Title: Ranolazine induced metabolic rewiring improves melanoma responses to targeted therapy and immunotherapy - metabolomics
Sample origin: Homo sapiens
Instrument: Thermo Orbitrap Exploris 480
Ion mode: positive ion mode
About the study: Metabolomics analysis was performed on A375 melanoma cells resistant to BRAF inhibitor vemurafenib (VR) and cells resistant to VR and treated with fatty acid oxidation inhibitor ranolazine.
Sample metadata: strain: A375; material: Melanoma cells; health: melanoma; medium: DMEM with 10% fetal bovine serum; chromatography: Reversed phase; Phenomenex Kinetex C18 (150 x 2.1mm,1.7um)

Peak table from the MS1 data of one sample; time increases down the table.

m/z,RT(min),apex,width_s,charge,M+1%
348.202,1.85,9.2e4,2,-,-
327.217,1.85,6.9e4,2,-,-
195.101,1.85,6.7e4,2,-,-
337.126,1.85,6.5e4,4,-,-
362.254,1.85,5.9e4,1,-,-
311.089,1.85,4.9e4,2,-,-
178.086,1.85,4.6e4,64,-,-
204.123,1.85,6.9e5,1,-,-
158.118,1.85,6.7e5,77,-,-
245.138,1.85,3.6e5,2,-,-
290.160,1.85,2.7e5,2,-,-
194.081,1.85,2.7e5,1,-,-
345.227,1.85,2.7e5,2,1,23
285.131,1.85,2.5e5,2,-,-
216.196,1.85,2.3e5,2,-,-
353.157,1.85,2.2e5,2,1,22
169.122,1.85,2.0e5,7,-,-
227.128,1.85,1.9e5,9,-,-
73.065,1.85,1.8e5,2,-,-
287.233,1.85,1.5e5,1,-,-
123.117,1.85,1.4e5,2,-,-
253.141,1.85,1.2e5,3,-,-
90.008,1.85,1.1e5,6,-,-
253.104,1.85,1.0e5,4,-,-
186.112,1.85,8.4e4,2,-,-
123.081,1.85,7.9e4,12,-,-
129.091,1.85,7.3e4,10,-,-
107.086,1.85,6.0e4,4,-,-
281.100,1.85,5.8e4,4,-,-
199.132,1.85,5.1e4,5,-,-
255.120,1.86,4.7e5,2,-,-
448.291,1.86,3.7e5,5,1,17
232.191,1.86,2.3e5,1,-,-
257.168,1.86,1.8e5,2,-,-
411.199,1.86,1.7e5,2,-,-
215.128,1.86,1.5e5,2,-,-
153.091,1.86,1.3e5,13,-,-
199.180,1.86,1.2e5,63,-,-
283.115,1.86,1.1e5,4,-,-
318.191,1.86,8.5e4,3,-,-
355.173,1.86,7.5e4,4,-,-
193.084,1.86,6.6e4,2,-,-
223.181,1.86,6.2e4,2,-,-
258.170,1.86,6.0e4,3,-,-
223.131,1.86,5.6e4,2,-,-
367.136,1.86,5.2e4,4,-,-
311.110,1.86,5.1e4,5,-,-
179.103,1.86,4.9e4,69,-,-
242.211,1.86,4.1e4,31,-,-
341.157,1.86,1.8e5,2,-,-
102.092,1.86,1.3e5,6,-,-
283.227,1.86,6.8e4,3,-,-
235.094,1.86,6.7e4,4,-,-
243.123,1.86,6.1e4,5,-,-
315.144,1.86,5.1e4,2,-,-
229.141,1.86,5.0e4,3,-,-
307.115,1.86,4.9e4,5,-,-
278.160,1.86,4.7e4,2,-,-
155.107,1.87,3.2e5,78,-,-
184.133,1.87,1.8e5,2,-,-
173.117,1.87,1.6e5,77,-,-
199.988,1.87,1.4e5,18,-,-
202.144,1.87,7.2e4,3,-,-
224.127,1.87,7.0e4,6,-,-
355.136,1.87,7.0e4,1,-,-
151.075,1.87,6.1e4,9,-,-
200.201,1.87,5.9e4,7,-,-
301.165,1.87,4.9e4,2,-,-
194.115,1.87,7.5e5,5,1,9
355.064,1.87,4.7e5,2,1,19
238.107,1.87,3.3e5,2,-,-
265.105,1.87,1.1e5,4,-,-
303.058,1.87,9.9e4,6,-,-
419.264,1.87,9.2e4,2,-,-
442.250,1.87,8.4e4,3,-,-
225.112,1.87,5.7e4,8,-,-
244.227,1.87,4.7e4,3,-,-
309.127,1.88,3.5e5,1,-,-
325.126,1.88,1.0e5,3,-,-
213.112,1.88,9.6e4,7,-,-
311.146,1.88,8.6e4,7,-,-
237.109,1.88,8.5e4,5,-,-
209.115,1.88,7.8e4,4,-,-
260.149,1.88,6.0e4,4,-,-
469.241,1.88,5.0e4,2,-,-
223.133,1.88,4.3e4,3,-,-
74.096,1.88,2.7e5,5,-,-
383.204,1.88,1.4e5,11,-,-
287.146,1.88,1.1e5,2,-,-
119.528,1.88,6.8e4,5,-,-
359.170,1.88,6.3e4,1,-,-
399.162,1.88,5.2e4,1,-,-
295.212,1.88,4.9e4,1,-,-
223.169,1.88,1.2e5,2,-,-
271.115,1.88,1.1e5,4,-,-
317.193,1.88,7.9e4,1,-,-
397.183,1.88,7.2e4,7,-,-
139.075,1.88,6.8e4,12,-,-
116.107,1.88,6.6e4,5,-,-
399.199,1.88,5.7e4,2,-,-
327.178,1.88,4.4e4,3,-,-
98.014,1.89,2.2e5,5,-,-
112.520,1.89,1.7e5,3,-,-
158.986,1.89,1.6e5,4,-,-
259.154,1.89,1.5e5,6,-,-
111.519,1.89,1.4e5,5,-,-
112.967,1.89,8.2e4,5,-,-
271.079,1.89,7.4e4,2,-,-
409.183,1.89,7.2e4,7,-,-
351.141,1.89,6.9e4,6,-,-
339.178,1.89,6.5e4,6,-,-
321.131,1.89,5.7e4,4,-,-
91.008,1.89,5.2e4,1,-,-
149.956,1.89,5.0e4,2,-,-
145.122,1.89,6.7e5,2,-,-
90.507,1.89,6.5e5,5,-,-
271.151,1.89,4.6e5,2,-,-
115.964,1.89,3.4e5,5,-,-
293.136,1.89,1.2e5,6,-,-
249.170,1.89,1.1e5,1,-,-
141.983,1.89,9.4e4,5,-,-
284.058,1.89,8.3e4,1,-,-
231.159,1.89,7.1e4,1,-,-
341.195,1.89,6.9e4,9,-,-
182.962,1.89,6.6e4,6,-,-
153.993,1.89,6.5e4,5,-,-
155.143,1.89,5.4e4,6,-,-
420.259,1.89,4.4e4,5,-,-
223.988,1.90,6.0e5,10,-,-
131.534,1.90,4.2e5,5,-,-
111.522,1.90,3.9e5,5,-,-
100.510,1.90,3.6e5,5,-,-
441.246,1.90,3.5e5,4,-,-
89.008,1.90,3.4e5,4,-,-
91.505,1.90,2.9e5,5,-,-
81.070,1.90,2.2e5,2,-,-
132.531,1.90,1.6e5,3,-,-
186.981,1.90,1.5e5,5,-,-
401.253,1.90,1.1e5,3,-,-
178.991,1.90,9.9e4,5,-,-
325.162,1.90,7.5e4,7,-,-
140.996,1.90,6.5e4,6,-,-
100.013,1.90,6.0e4,5,-,-
316.175,1.90,5.7e4,3,-,-
209.013,1.90,5.3e4,2,-,-
381.152,1.90,4.7e4,4,-,-
536.165,1.90,4.4e4,5,-,-
339.141,1.90,4.4e5,2,1,19
269.136,1.90,3.8e5,2,-,-
156.991,1.90,3.2e5,5,-,-
456.126,1.90,3.0e5,1,-,-
113.017,1.90,2.6e5,5,-,-
139.988,1.90,2.5e5,5,-,-
198.149,1.90,2.1e5,2,-,-
195.993,1.90,2.0e5,11,-,-
97.065,1.90,1.7e5,2,-,-
117.960,1.90,1.5e5,5,-,-
90.008,1.90,1.5e5,1,-,-
207.018,1.90,1.4e5,4,-,-
216.159,1.90,1.3e5,2,-,-
238.141,1.90,1.2e5,1,-,-
165.091,1.90,1.2e5,6,-,-
95.086,1.90,1.2e5,72,-,-
200.972,1.90,1.1e5,6,-,-
177.164,1.90,9.5e4,1,-,-
201.112,1.90,9.5e4,3,-,-
112.518,1.90,8.3e4,5,-,-
224.989,1.90,8.0e4,10,-,-
114.073,1.91,8.2e5,8,-,-
263.142,1.91,4.4e5,1,-,-
109.522,1.91,4.4e5,4,-,-
327.217,1.91,2.0e5,2,-,-
288.253,1.91,1.9e5,1,-,-
297.242,1.91,1.6e5,95,-,-
158.190,1.91,1.4e5,1,-,-
171.102,1.91,1.3e5,9,-,-
262.238,1.91,1.3e5,1,-,-
299.149,1.91,1.1e5,2,-,-
181.988,1.91,8.3e4,2,-,-
207.138,1.91,5.4e4,5,-,-
213.185,1.91,5.2e4,6,-,-
286.165,1.91,4.6e4,2,-,-
343.174,1.91,4.5e4,7,-,-
587.349,1.91,7.7e5,2,1,34
260.222,1.91,6.0e5,1,-,-
207.159,1.91,4.2e5,2,-,-
184.986,1.91,3.7e5,5,-,-
291.196,1.91,1.5e5,2,-,-
99.014,1.91,1.4e5,4,-,-
227.164,1.91,1.3e5,3,-,-
291.120,1.91,1.0e5,3,-,-
174.957,1.91,1.0e5,5,-,-
209.117,1.91,7.7e4,8,-,-
272.149,1.91,7.7e4,1,-,-
255.123,1.91,7.6e4,4,-,-
193.122,1.91,7.3e4,11,-,-
157.122,1.91,7.1e4,73,-,-
113.528,1.91,6.6e4,7,-,-
277.105,1.91,6.5e4,2,-,-
288.181,1.91,6.4e4,4,-,-
